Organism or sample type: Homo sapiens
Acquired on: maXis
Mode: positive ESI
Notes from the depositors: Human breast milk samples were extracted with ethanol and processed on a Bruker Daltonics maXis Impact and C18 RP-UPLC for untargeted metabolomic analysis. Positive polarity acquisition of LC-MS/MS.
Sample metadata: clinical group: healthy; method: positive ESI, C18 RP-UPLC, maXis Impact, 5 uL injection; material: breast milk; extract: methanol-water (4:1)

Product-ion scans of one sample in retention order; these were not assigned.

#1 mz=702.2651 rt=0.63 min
145.049|14% 163.060|34% 263.059|5%
272.063|13% 281.072|6% 325.112|14%
353.091|15% 362.097|100% 363.102|7%
365.105|14%

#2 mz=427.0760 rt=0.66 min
125.035|9% 161.016|10% 170.999|19%
177.004|19% 179.022|17% 201.007|20%
237.030|10% 261.027|71% 279.037|100%
353.089|14%

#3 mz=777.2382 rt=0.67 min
264.070|14% 276.998|15% 337.018|16%
353.090|12% 362.097|100% 363.095|12%
397.041|19% 433.017|18% 435.016|20%
435.123|83%

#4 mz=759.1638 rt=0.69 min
261.026|28% 279.037|33% 321.048|69%
393.061|16% 417.047|46% 419.047|25%
435.055|47% 437.047|22% 483.102|100%
603.145|40%

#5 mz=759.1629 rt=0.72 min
261.029|17% 279.038|60% 321.048|57%
393.071|21% 417.043|53% 435.057|51%
437.059|28% 483.102|100% 484.102|18%
603.138|45%

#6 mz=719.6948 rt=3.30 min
102.054|50% 136.073|51% 157.109|50%
183.149|100% 238.083|49% 382.262|58%
588.012|49% 693.799|75% 694.292|58%
715.729|56%

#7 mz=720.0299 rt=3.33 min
183.150|100% 211.146|24% 215.139|23%
575.928|43% 576.264|30% 588.352|24%
622.025|23% 640.040|23% 693.793|26%
715.392|25%

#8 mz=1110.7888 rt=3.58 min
138.056|11% 183.147|20% 184.155|11%
211.146|12% 286.174|100% 287.177|12%
349.166|11% 385.248|14% 1007.244|9%
1110.791|14%

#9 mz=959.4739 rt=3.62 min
171.115|4% 183.150|16% 211.145|14%
212.147|7% 286.177|100% 287.178|14%
826.383|5% 858.404|4% 859.388|4%
887.924|4%

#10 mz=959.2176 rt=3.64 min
183.149|26% 184.152|3% 189.123|5%
211.143|20% 286.176|100% 287.179|21%
385.249|5% 858.405|5% 858.912|10%
859.397|4%

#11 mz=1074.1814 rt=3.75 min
183.150|8% 189.121|6% 211.144|20%
212.147|4% 286.176|100% 287.178|22%
385.244|10% 902.397|4% 939.773|5%
979.124|7%

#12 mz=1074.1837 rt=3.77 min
183.150|24% 189.124|13% 211.143|19%
286.174|100% 287.184|13% 386.253|11%
644.025|9% 807.358|9% 939.761|8%
1004.940|8%

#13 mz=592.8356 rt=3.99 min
120.079|31% 185.094|22% 217.136|37%
226.117|100% 244.167|45% 313.196|22%
339.204|33% 507.227|31% 582.354|25%
583.837|24%

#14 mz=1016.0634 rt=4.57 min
143.117|41% 169.134|100% 197.129|35%
205.117|46% 252.107|55% 325.188|94%
396.225|53% 509.306|47% 572.327|39%
622.388|36%

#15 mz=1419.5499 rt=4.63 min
183.148|61% 185.165|72% 211.145|54%
213.160|40% 226.117|32% 310.211|100%
354.177|38% 453.252|35% 552.311|42%
1414.805|51%

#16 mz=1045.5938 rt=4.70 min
115.087|23% 183.148|37% 211.144|27%
226.119|100% 245.129|36% 268.163|24%
340.166|39% 367.230|22% 410.239|40%
776.462|23%

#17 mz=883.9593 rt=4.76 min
183.151|31% 198.122|26% 211.146|30%
226.118|100% 227.102|20% 233.131|27%
268.163|32% 340.185|25% 367.237|21%
677.390|23%

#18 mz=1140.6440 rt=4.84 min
183.148|38% 198.128|34% 226.120|100%
323.171|36% 408.259|28% 426.234|33%
436.259|30% 511.291|47% 624.368|38%
1051.599|33%

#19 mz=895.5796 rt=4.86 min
115.088|27% 183.150|35% 211.146|26%
226.119|100% 233.130|28% 244.163|30%
268.163|26% 340.162|37% 410.234|30%
480.324|22%

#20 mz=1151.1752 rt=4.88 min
183.151|34% 211.144|80% 226.118|100%
245.130|48% 268.165|35% 318.145|33%
344.200|38% 410.239|60% 465.213|31%
776.467|33%

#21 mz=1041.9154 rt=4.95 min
183.149|43% 198.124|21% 211.144|38%
217.133|16% 226.118|100% 245.128|16%
323.171|17% 340.159|18% 436.256|32%
470.244|18%

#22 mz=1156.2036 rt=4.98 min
183.149|62% 198.125|31% 211.143|57%
226.118|100% 226.154|18% 227.120|19%
268.168|18% 410.241|24% 436.253|48%
511.287|19%

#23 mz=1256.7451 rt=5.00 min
183.149|40% 211.144|34% 226.119|100%
268.164|24% 323.168|33% 340.162|22%
436.259|35% 453.243|22% 566.323|24%
624.365|25%

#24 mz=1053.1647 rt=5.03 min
183.150|49% 198.123|29% 211.143|55%
226.118|100% 323.169|32% 354.176|34%
436.255|21% 453.243|20% 598.300|19%
624.369|21%

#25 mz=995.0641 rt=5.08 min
183.148|46% 198.124|22% 211.144|25%
226.118|100% 323.169|20% 354.176|21%
436.257|22% 453.244|16% 624.370|19%
640.378|19%

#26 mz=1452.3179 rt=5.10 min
211.144|44% 226.117|100% 327.170|18%
410.239|24% 436.259|36% 453.245|27%
480.320|23% 1407.812|20% 1408.108|39%
1408.362|18%

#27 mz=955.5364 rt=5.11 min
136.074|23% 183.149|63% 197.128|29%
198.125|23% 211.145|70% 226.117|100%
340.185|23% 436.256|21% 453.247|26%
624.373|21%

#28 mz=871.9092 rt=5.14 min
115.089|19% 183.150|39% 198.122|31%
199.109|14% 211.143|24% 226.118|100%
226.157|21% 227.104|18% 233.128|21%
340.168|15%

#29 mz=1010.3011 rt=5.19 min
183.147|47% 211.145|77% 226.120|100%
245.127|27% 268.163|22% 309.160|23%
323.167|31% 436.256|25% 511.288|22%
624.374|31%

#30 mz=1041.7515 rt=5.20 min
115.086|35% 136.077|25% 183.149|39%
197.130|29% 211.140|43% 226.118|100%
327.166|28% 339.205|24% 453.249|27%
511.299|27%

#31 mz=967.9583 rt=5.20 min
169.133|41% 183.149|49% 197.127|30%
211.144|68% 226.119|100% 226.155|38%
323.174|45% 354.177|32% 436.254|25%
624.370|29%

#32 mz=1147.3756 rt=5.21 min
155.118|27% 169.134|31% 183.149|48%
203.120|46% 211.144|56% 226.118|100%
309.159|25% 323.168|42% 327.166|26%
436.254|31%

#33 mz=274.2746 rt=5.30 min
135.960|8% 165.003|7% 167.024|10%
189.912|8% 193.921|9% 219.089|7%
244.086|7% 256.263|19% 257.263|7%
274.275|100%

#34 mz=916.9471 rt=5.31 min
169.095|20% 169.133|40% 183.149|82%
198.121|28% 211.142|48% 226.119|100%
354.176|30% 624.371|38% 640.384|24%
753.449|21%

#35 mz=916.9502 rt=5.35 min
169.133|30% 183.148|57% 198.123|29%
211.145|47% 226.118|100% 240.097|25%
323.170|24% 354.173|36% 453.239|29%
624.375|26%

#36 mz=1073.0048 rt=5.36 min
169.134|28% 183.149|39% 198.123|33%
211.143|69% 226.118|100% 268.166|23%
309.155|23% 323.172|35% 436.258|28%
598.299|25%

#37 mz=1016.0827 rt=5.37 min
183.148|27% 198.124|26% 211.147|26%
226.118|100% 282.177|24% 323.173|23%
354.179|24% 410.235|22% 436.258|42%
453.246|23%

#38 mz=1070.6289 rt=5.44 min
169.133|23% 183.149|86% 211.145|35%
226.117|100% 354.181|38% 436.255|33%
453.245|25% 511.286|20% 598.300|19%
834.503|20%

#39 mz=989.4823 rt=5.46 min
110.074|15% 169.096|21% 183.148|19%
198.124|18% 211.142|16% 217.138|18%
226.118|100% 323.169|24% 354.175|17%
753.436|24%

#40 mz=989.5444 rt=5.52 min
101.072|20% 110.070|24% 183.149|46%
211.144|21% 226.118|100% 323.168|32%
367.238|20% 444.244|24% 507.222|20%
624.371|24%

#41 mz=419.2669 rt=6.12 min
84.961|6% 211.101|11% 229.111|26%
247.121|78% 248.121|6% 265.132|100%
265.178|5% 266.136|18% 267.131|7%
283.141|13%

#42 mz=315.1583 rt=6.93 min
215.029|4% 239.133|20% 257.140|27%
271.106|6% 273.110|6% 275.154|100%
276.156|11% 291.128|9% 293.163|32%
309.137|9%

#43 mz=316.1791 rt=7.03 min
133.036|6% 133.103|7% 149.060|16%
239.133|22% 257.146|14% 275.153|100%
276.160|25% 277.189|8% 293.165|42%
294.167|13%

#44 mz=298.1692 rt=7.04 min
107.039|8% 107.091|7% 117.999|9%
154.941|9% 239.131|14% 257.139|33%
258.143|13% 275.151|100% 276.159|16%
293.161|25%

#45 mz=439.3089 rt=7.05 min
239.132|11% 257.146|19% 275.151|100%
276.157|12% 293.163|33% 311.169|7%
337.202|10% 397.098|7% 398.095|8%
419.171|13%

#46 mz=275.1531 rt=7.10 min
100.970|7% 128.060|5% 166.044|5%
190.965|9% 215.024|6% 224.930|8%
233.034|6% 239.129|12% 257.141|16%
275.152|100%

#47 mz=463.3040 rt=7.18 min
104.996|7% 208.960|8% 209.069|12%
222.957|7% 239.135|8% 263.947|9%
265.143|9% 273.106|9% 301.165|9%
463.305|100%

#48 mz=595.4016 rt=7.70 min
301.199|3% 313.269|4% 314.273|2%
317.179|100% 318.182|17% 335.189|83%
336.192|18% 339.212|4% 339.285|3%
577.512|3%

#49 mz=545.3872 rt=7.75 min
140.069|3% 165.008|4% 262.927|3%
317.179|57% 318.185|14% 335.190|100%
335.241|3% 336.197|16% 337.201|11%
340.104|4%

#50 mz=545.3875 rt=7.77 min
173.100|8% 191.181|5% 269.136|6%
297.149|5% 317.179|98% 318.186|11%
335.192|100% 336.192|26% 471.123|5%
528.483|8%

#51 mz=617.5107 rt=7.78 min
184.072|20% 210.116|17% 272.987|20%
336.205|17% 455.985|23% 478.052|22%
540.003|57% 558.019|29% 561.180|19%
617.512|100%

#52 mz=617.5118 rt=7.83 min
170.977|11% 184.073|100% 225.984|11%
387.095|11% 413.978|15% 415.973|21%
477.982|22% 540.003|47% 558.017|19%
617.508|37%

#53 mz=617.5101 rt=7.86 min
184.073|98% 292.926|26% 329.200|25%
339.287|26% 393.967|27% 455.990|25%
475.991|24% 477.989|39% 540.008|74%
617.511|100%

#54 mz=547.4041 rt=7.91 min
179.084|3% 293.179|21% 294.184|4%
311.191|100% 312.193|10% 329.201|57%
330.205|13% 331.203|4% 347.210|3%
545.361|4%

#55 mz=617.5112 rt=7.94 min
184.075|100% 313.269|32% 353.954|35%
367.191|34% 387.201|29% 393.975|63%
415.970|33% 455.982|30% 540.005|94%
617.512|93%

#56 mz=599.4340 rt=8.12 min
319.195|29% 320.198|5% 337.204|100%
338.210|14% 339.206|4% 339.241|2%
355.214|20% 356.214|3%

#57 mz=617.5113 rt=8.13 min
313.276|22% 333.147|13% 334.163|24%
335.166|73% 336.170|16% 337.166|30%
351.167|17% 353.179|21% 540.010|15%
617.511|100%

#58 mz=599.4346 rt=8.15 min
319.194|31% 320.201|9% 321.223|5%
337.205|100% 338.207|23% 339.220|4%
355.218|15%

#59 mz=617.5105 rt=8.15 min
225.043|10% 334.167|25% 335.169|39%
336.166|15% 337.169|43% 338.170|10%
353.181|14% 540.005|36% 558.008|29%
617.512|100%

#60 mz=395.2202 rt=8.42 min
116.971|16% 156.979|17% 158.997|21%
174.988|100% 177.000|17% 184.990|16%
185.010|16% 189.003|46% 191.003|29%
203.020|25%
